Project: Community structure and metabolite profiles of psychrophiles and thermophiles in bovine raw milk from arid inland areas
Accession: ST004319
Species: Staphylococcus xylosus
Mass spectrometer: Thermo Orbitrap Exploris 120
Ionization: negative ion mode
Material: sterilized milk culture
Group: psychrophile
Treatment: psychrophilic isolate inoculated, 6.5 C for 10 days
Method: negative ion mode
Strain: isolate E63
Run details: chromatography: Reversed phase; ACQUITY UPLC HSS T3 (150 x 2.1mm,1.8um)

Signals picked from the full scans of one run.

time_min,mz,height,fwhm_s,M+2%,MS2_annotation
7.33,646.5106,1.2e6,3,-,
7.33,671.5060,3.7e5,3,-,
7.34,116.9233,5.0e5,11,-,
7.34,709.5140,2.6e5,4,-,
7.34,471.8587,2.1e5,7,-,
7.35,114.9344,3.0e6,4,-,
7.35,817.5164,4.0e5,4,-,
7.35,602.4840,2.3e6,4,-,
7.36,899.7207,2.6e5,6,-,
7.37,644.4948,8.1e5,3,-,
7.37,660.4892,4.2e5,3,-,
7.37,299.2598,3.4e5,4,-,
7.37,790.6263,2.5e5,3,-,
7.37,705.4169,4.7e5,3,-,
7.37,684.4865,2.8e5,2,-,
7.37,114.9344,2.9e6,1,-,
7.37,834.6552,2.3e5,3,-,
7.38,557.4256,2.0e5,2,-,
7.38,605.4077,3.5e6,5,9,C35H57O8-
7.38,655.4232,4.1e5,2,-,
7.38,723.3438,3.4e5,5,-,
7.38,467.2150,2.5e5,2,-,
7.39,575.4366,3.1e6,3,8,
7.40,681.2982,3.2e6,3,11,
7.40,753.2285,8.9e5,3,17,
7.40,327.2910,2.9e5,3,-,
7.40,583.3682,2.3e5,3,-,
7.41,461.3678,9.8e6,3,4,
7.41,587.4368,1.3e6,3,-,
7.41,683.5054,1.1e6,3,17,
7.41,672.5266,8.1e5,3,-,
7.41,559.4416,1.4e6,3,-,
7.41,603.4319,5.4e5,2,-,
7.41,633.4393,4.3e5,7,-,
7.41,671.2694,2.7e5,3,-,
7.42,714.5383,5.9e5,2,-,
7.42,587.4723,2.7e5,2,-,
7.42,561.4576,1.1e6,4,-,
7.42,788.5744,3.5e5,3,-,
7.43,163.1131,4.4e5,3,-,
7.43,339.2333,8.6e7,3,4,
7.44,114.9344,3.7e6,3,-,
7.44,778.5602,2.1e5,3,-,
7.45,253.2178,2.5e6,3,-,
7.45,585.4936,8.2e5,2,-,
7.45,499.4375,4.3e5,2,-,
7.45,777.5582,2.3e5,3,-,
7.45,674.5099,3.5e5,2,-,
7.46,313.2755,1.4e6,3,-,
7.47,303.2336,1.5e6,3,-,FA 20:4; C20H32O2 [M-H]-
